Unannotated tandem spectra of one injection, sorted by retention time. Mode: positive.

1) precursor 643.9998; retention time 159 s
m/e,norm. int.
641.0181,999
602.0124,735
640.9822,509
234.9438,462
603.0259,443
570.8224,387
270.0370,349
438.0082,339
618.6406,330
445.8775,311
325.8331,302
582.0250,283
540.5056,273
431.0414,245
591.9423,245
312.9986,236
351.8117,236
381.8593,236
595.2083,236
252.9276,226
364.9266,226
369.8938,226
393.9730,217
622.0140,217
626.1336,217
306.9570,207
455.9409,207
462.9582,198
207.0147,189
640.8604,189
167.0785,179
294.9336,179
521.9868,179
530.7503,179
536.4581,179
457.9328,170

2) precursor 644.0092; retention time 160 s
m/e,norm. int.
644.0121,999
641.0030,417
602.0281,211
641.4895,193
373.9671,124
559.8294,116
561.9912,88
150.9369,82
286.9352,82
234.9201,72
406.7384,72
543.9461,72
536.6990,70
631.0058,70
640.9348,67
268.9868,62
284.9365,62
264.9030,59
565.7283,57
569.6994,57
413.9730,54
524.4438,54
252.9278,51
466.8928,51
574.6881,51
603.1551,51
208.9628,49
283.0374,46
601.9763,46
268.0660,44
571.8115,44
582.0254,44
238.8671,41
477.8189,41
639.9871,41

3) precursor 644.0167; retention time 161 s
m/e,norm. int.
641.0026,999
602.0245,739
377.0498,561
615.9901,507
604.2505,479
384.3798,424
617.9759,424
472.8936,411
194.9667,383
232.9783,383
431.8583,342
456.0305,342
563.9086,342
367.0117,328
572.6887,315
601.9644,315
641.5312,315
595.2701,301
194.8843,287
637.9849,287
555.8018,274
616.3693,274
414.7399,260
472.8211,260
479.9851,260
433.6829,246
396.8416,233
573.8169,233
602.2231,233
373.9609,219
491.0354,219

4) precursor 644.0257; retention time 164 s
m/e,norm. int.
644.0195,999
640.9971,291
602.0258,125
231.9028,112
401.8885,112
603.0336,109
215.0552,106
549.6830,106
232.0749,102
311.9806,99
326.0200,93
79.0232,90
485.4639,90
606.0008,90
641.5017,90
642.0183,90
326.8776,86
424.9079,86
354.8664,80
554.8447,80
247.9357,77
331.3388,74
396.9700,74
363.8970,70
354.9399,67
353.9604,64
399.3611,64
622.0450,64
184.9673,61
289.9427,61
339.2193,61
369.9075,61
540.0013,61
117.0698,58
541.9983,54
555.1122,54

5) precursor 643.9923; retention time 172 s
m/e,norm. int.
602.0279,999
641.0006,625
641.9963,408
156.9128,330
195.0086,295
270.8816,287
335.9159,287
562.0024,287
563.2185,261
313.8742,252
123.9973,243
189.9379,226
308.9438,217
584.8806,217
512.2803,208
603.0260,208
623.9918,208
623.0258,200
220.9940,182
554.9773,182
601.8268,182
622.0295,182
577.9625,174
583.9186,174
212.9521,165
274.9321,165
309.9521,165
393.9704,165
546.4719,165
505.7944,156
579.8143,156
152.0568,139
443.9159,139
444.0662,139
580.9780,139
604.8036,139

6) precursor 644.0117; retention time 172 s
m/e,norm. int.
644.0066,999
641.0060,135
602.0180,92
641.4976,65
500.9419,63
410.4798,61
151.0176,59
374.9717,59
377.8492,59
535.8212,57
347.8608,55
352.3214,55
556.3742,51
253.0334,50
212.9154,46
242.9217,46
441.9068,46
521.9890,46
286.9291,44
569.8927,44
641.9682,44
502.4520,42
540.0017,42
558.0073,42
621.9524,42
303.3399,40
329.9543,40
394.9536,40
147.0506,38
363.0327,38
393.7854,38
549.9926,38
402.0986,36
490.8849,36
232.9355,34
315.9799,34

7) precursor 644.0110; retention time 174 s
m/e,norm. int.
644.0051,999
641.0023,260
602.0295,174
601.9923,133
393.9665,127
641.5060,106
419.8011,103
348.0165,86
440.3582,86
455.6922,86
422.0114,83
581.0161,83
246.9209,80
369.3341,80
556.4205,77
242.7870,74
393.0043,74
602.9150,71
621.8484,71
231.8675,68
369.9752,68
598.8184,68
245.9358,65
329.0049,65
356.9579,65
363.1817,65
595.7317,62
616.9437,62
239.0928,59
618.9689,59
412.8147,56
555.9413,56
352.9429,53
570.8290,53
197.0731,50
206.9419,50

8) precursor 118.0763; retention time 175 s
m/e,norm. int.
118.0859,999
117.0686,139
117.9586,38
118.4081,36

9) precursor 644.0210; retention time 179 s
m/e,norm. int.
641.0072,999
222.9931,486
603.0284,460
615.6905,420
159.0096,407
200.9199,407
274.9374,407
205.9866,368
417.1694,368
641.5025,368
541.9819,355
316.9273,342
123.0025,329
222.9066,329
379.9031,315
432.9580,315
285.9568,302
453.0032,302
548.5970,302
582.0123,302
586.7522,302
428.9333,289
505.0565,289
334.9286,276
582.9952,263
426.9018,237
475.9902,237
595.1117,237
605.4937,223
519.0139,210
602.0109,210

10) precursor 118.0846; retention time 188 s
m/e,norm. int.
118.0865,999
117.9582,102
117.0695,54

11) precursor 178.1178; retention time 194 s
m/e,norm. int.
178.1210,999
119.0503,134
91.0517,130
159.0088,93
131.0004,56
146.9500,54
151.9611,54
128.9508,41
171.0283,39

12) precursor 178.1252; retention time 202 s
m/e,norm. int.
178.1238,999
119.0481,130
154.0696,101
100.9586,99
155.9843,83
153.9310,75
120.0492,65
148.9919,65
149.0105,54
172.9523,54
101.0902,52
138.9614,52
154.9438,52
156.9738,49
137.9614,44

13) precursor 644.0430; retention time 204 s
m/e,norm. int.
602.0189,999
603.0424,714
582.0209,603
640.9782,555
346.0768,492
297.1136,460
389.9204,460
376.9339,444
641.0258,444
237.0760,428
273.9496,412
365.1224,396
375.2438,396
378.9148,396
138.9908,381
228.9886,381
248.8663,365
301.0583,365
292.2892,349
416.7441,349
607.4418,349
619.1165,349
620.9619,349
554.9935,333
339.2043,301
415.9796,301
508.3871,301
529.1547,301
640.9067,301
291.0194,285
247.0191,270
581.3094,270
443.9910,254

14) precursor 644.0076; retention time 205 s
m/e,norm. int.
644.0124,999
640.9998,224
641.4993,95
602.0321,93
641.0546,85
504.9426,83
603.0099,71
414.7728,65
379.0382,61
173.0089,59
115.0338,57
305.0358,55
253.0175,54
393.9612,54
207.0145,52
274.8376,50
574.9624,50
600.4209,50
622.0275,50
204.9779,48
442.9655,48
483.3272,48
642.0101,48
266.9165,44
603.8064,44
144.0024,42
307.1843,42
347.1525,42
588.9990,42
619.0974,42
311.1400,40
497.9986,40
541.0111,40
383.6790,38
436.0476,38
455.9733,38

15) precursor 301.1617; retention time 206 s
m/e,norm. int.
301.1612,999
283.1813,140
260.8621,109
177.1087,102
93.0687,99
228.0053,95
277.0414,95
168.9861,92
284.1812,92
176.9391,89
193.0161,85
272.8638,82
212.9497,75
283.8956,75
133.0797,72
211.8407,72
242.0813,72
299.1371,72
241.1257,61
188.9578,55
265.0219,55

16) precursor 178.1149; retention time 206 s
m/e,norm. int.
119.0518,999
91.0561,358
172.9985,196
116.0706,182
172.9467,155
149.0097,142
97.9928,135

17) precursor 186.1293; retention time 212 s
m/e,norm. int.
163.1110,999
186.1310,312
145.1055,292
181.9523,198
146.1103,154
127.0919,131
145.9312,127
111.1197,121
75.0308,111
164.1120,104
112.9766,84
145.9797,80
150.9664,70
93.0258,67
89.0370,64
125.0989,57
162.9737,57
181.1229,54

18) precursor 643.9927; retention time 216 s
m/e,norm. int.
602.0244,999
641.0074,934
529.0320,596
642.0009,532
398.0082,516
620.9594,516
191.9599,500
239.9589,483
577.6835,467
600.9785,467
322.0862,451
619.9553,451
274.9020,419
439.9092,403
236.8949,387
398.9293,370
551.9875,370
582.0160,370
601.9717,370
287.9861,355
362.0071,338
441.1312,338
480.0000,338
562.0052,338
573.8629,338
178.8930,322
180.9200,322
641.5040,322
486.9789,306
588.0603,306
626.0281,306
620.9992,290
641.2296,290

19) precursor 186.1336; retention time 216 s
m/e,norm. int.
163.1140,999
127.0961,220
145.1024,124
181.1220,93
99.0629,88
154.0927,83
146.1110,78
174.9590,76
145.9308,71
161.9412,66
137.9648,63
161.9734,63
97.9693,61
163.9443,61
114.9697,58
181.9461,55
125.9628,50
169.0446,40

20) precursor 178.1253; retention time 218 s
m/e,norm. int.
178.1225,999
119.0494,237
91.0556,160
154.9675,68
136.9325,54
136.9833,52
166.9444,50
153.9984,38

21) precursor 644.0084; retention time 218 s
m/e,norm. int.
644.0109,999
641.0047,178
500.9908,117
559.0093,111
581.9990,108
602.0305,108
543.0182,102
580.0172,90
246.9323,84
548.5189,84
424.9770,81
273.9787,72
617.4774,72
619.0339,72
227.2007,69
317.9159,69
159.0030,66
346.8678,66
163.0162,63
184.0265,63
338.0853,63
394.9870,63
448.0747,63
362.9789,60
376.7875,60
231.0181,57
603.0402,57
339.2262,54
394.8956,54
482.9398,54
567.1194,54
631.1641,54
258.9592,48
474.7614,48

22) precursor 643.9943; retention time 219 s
m/e,norm. int.
487.5046,999
477.9860,516
602.0529,431
641.0115,410
287.0168,326
578.0726,295
247.8737,284
179.0140,263
297.0496,263
641.5068,263
152.8874,253
177.0245,253
213.0123,253
398.8169,253
504.0482,253
574.9253,253
518.9435,242
604.9178,242
518.2231,231
615.8802,231
267.9271,221
286.9082,221
450.7338,221
618.9847,221
335.8183,210
508.7701,210
560.0134,200
99.9877,189
393.9844,189
408.9642,189
603.0362,189
117.9902,179
210.9236,179
602.0005,179
615.5262,179
641.2507,179

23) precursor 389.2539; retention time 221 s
m/e,norm. int.
389.2505,999
362.2769,66
239.0325,62
366.9936,62
301.9324,60
228.0774,58
387.2189,57
234.0595,50
370.8599,48
210.9422,44
295.1938,44
310.1893,44
371.9684,42
149.0224,41
374.1319,41
387.2503,41
140.1050,39
371.2319,39
196.9768,37
323.8210,35
360.0083,34
182.9221,32
219.0854,32
323.8428,32
333.0831,32
371.3091,28

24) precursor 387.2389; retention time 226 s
m/e,norm. int.
387.2389,999
199.1911,366
263.0617,241
133.9696,225
272.9207,216
276.0813,216
136.9307,200
358.9122,200
248.8545,191
99.9868,183
308.9409,183
385.3552,183
385.2256,175
190.9744,166
330.0320,166
255.9318,158
243.9447,150
365.0028,150
155.0707,142
339.9929,142
363.0914,133

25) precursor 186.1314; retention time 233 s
m/e,norm. int.
163.1144,999
145.1056,251
181.1299,154
159.0153,92
105.0333,65
138.9604,60
163.0088,60
127.0968,52
164.0974,52
164.1175,45
125.9646,42

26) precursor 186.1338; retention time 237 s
m/e,norm. int.
163.1144,999
145.1033,497
127.0939,388
186.1304,386
181.1269,309
164.1188,226
114.9738,85
168.9111,83
128.9507,70
118.9434,66
144.9892,66
75.0276,61
135.0815,61
168.9522,55
168.1039,53
127.9688,50
158.9845,50
182.1316,50
117.9352,46
169.9589,46
93.0374,42
126.9611,42

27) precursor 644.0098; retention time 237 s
m/e,norm. int.
644.0074,999
235.8789,104
640.9924,101
151.0113,98
194.9592,98
496.9338,98
377.7839,95
191.9628,90
602.0212,87
617.9603,87
607.9969,84
636.9910,81
169.0152,79
473.4329,79
635.8229,79
392.9002,73
494.8097,73
623.0498,70
279.1013,67
327.1626,67
379.9398,67
203.0122,65
449.9980,65
502.9867,65
506.9955,65
137.8924,62
206.0271,59
512.6964,59
587.1827,59
641.5062,59
418.1717,56
444.0903,56
504.6942,56
565.8329,56
600.9468,56
232.9600,53

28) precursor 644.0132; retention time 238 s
m/e,norm. int.
644.0052,999
406.4798,160
641.5168,157
451.5096,144
586.9385,131
511.5915,124
610.1693,101
214.9522,98
501.9939,98
598.9874,98
605.1314,98
595.0873,88
163.0334,82
187.0326,82
244.9236,82
442.8936,82
620.9688,82
313.2173,75
400.9373,75
601.9448,75
132.9941,72
493.0462,72
232.9299,69
393.2552,69
616.0401,69
641.1920,69
440.8824,65
503.6739,65
546.0341,65
219.0751,62
236.0508,62
467.0987,62
593.1380,62
224.9378,59
359.0435,59
483.8885,59

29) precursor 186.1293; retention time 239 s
m/e,norm. int.
163.1161,999
145.1048,364
186.1306,246
127.0864,243
181.1214,215
75.0260,185
182.1309,135
99.0611,113
116.9738,91
163.9432,77
115.0867,69
143.1424,69
103.0571,66
163.0841,63
171.0650,63
117.0717,55
119.9470,44

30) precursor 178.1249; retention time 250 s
m/e,norm. int.
178.1225,999
119.0489,312
91.0540,132
137.9751,114
143.0332,58
135.9215,51
165.9688,48

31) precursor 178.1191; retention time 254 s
m/e,norm. int.
178.1226,999
119.0475,183
136.9307,170
124.9694,71
143.1075,62
172.8581,60
137.9588,56
148.9006,56
154.9679,56
84.9590,54
140.9594,47
149.0098,42
167.0180,36

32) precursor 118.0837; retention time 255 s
m/e,norm. int.
118.0853,999
76.0375,46

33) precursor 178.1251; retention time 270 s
m/e,norm. int.
178.1237,999
119.0478,215
141.0000,50
138.1060,48
91.0528,42
137.9641,38
131.0020,37
128.9509,30
136.9373,30
154.9367,30
155.9343,30
136.9981,27

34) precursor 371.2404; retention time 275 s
m/e,norm. int.
371.2401,999
349.0099,319
167.9415,135
124.0941,128
165.0907,128
358.0026,121
191.0597,118
338.7668,114
369.2238,111
248.9243,104
222.9779,101
260.0943,101
357.0125,101
154.9473,90
246.9202,90
276.7133,90
328.9991,90
205.9657,87
318.9918,87
241.0040,83
333.1068,76
339.9945,76
355.2275,76
359.9975,76
95.0842,69
127.1492,69
331.9604,69
185.9477,62
274.9296,62
283.0720,62
309.9462,62
107.9669,59
315.0783,59
310.2090,55

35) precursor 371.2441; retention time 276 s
m/e,norm. int.
371.2404,999
349.0061,408
95.0876,145
359.8772,114
353.2843,107
340.0005,100
325.8802,97
369.6705,97
328.0670,90
179.0211,86
213.1051,86
214.9784,86
310.0277,86
339.9599,86
328.9493,83
329.0332,83
326.9235,80
179.0703,76
245.1547,76
271.9343,69
332.9765,69
360.9228,69
231.9223,62
247.9256,59

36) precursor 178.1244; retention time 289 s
m/e,norm. int.
178.1226,999
154.9413,101
167.9907,82
134.0612,68
119.0470,57
131.0031,57
142.9666,52

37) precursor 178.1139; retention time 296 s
m/e,norm. int.
119.0487,999
91.0552,311
91.0275,244
84.9609,222
153.9780,185
172.9437,141
172.9994,141
154.9393,126

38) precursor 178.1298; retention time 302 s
m/e,norm. int.
119.0490,999
160.9871,192
91.0543,160
149.0205,154
135.9668,102

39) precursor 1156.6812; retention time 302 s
m/e,norm. int.
1156.6809,999
443.2502,347
425.2361,295
858.4899,261
669.4236,229
556.3303,214
212.1642,210
945.5312,195
538.3198,188
356.2149,139
859.5022,133
240.1067,122
1138.6604,116
444.2440,113
353.1804,107
415.2637,103
601.3541,103
1025.5790,96
416.2566,92
1009.5865,92
204.0965,90
927.5201,90
327.1669,83
539.3206,83
599.3497,83
946.5173,83
256.1887,79
470.2836,77
523.2781,75
214.0844,73
488.2754,73
947.5380,73
266.1624,71
528.3397,71
1132.2323,71
233.0957,68

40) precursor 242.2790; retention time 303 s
m/e,norm. int.
209.1151,999
199.0980,729
240.2382,675

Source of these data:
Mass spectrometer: maXis
Study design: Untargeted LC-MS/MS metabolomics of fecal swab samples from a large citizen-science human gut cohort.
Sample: run type: blank
Project: AmericanGut3K dataset
Keywords: Fecal
Accession: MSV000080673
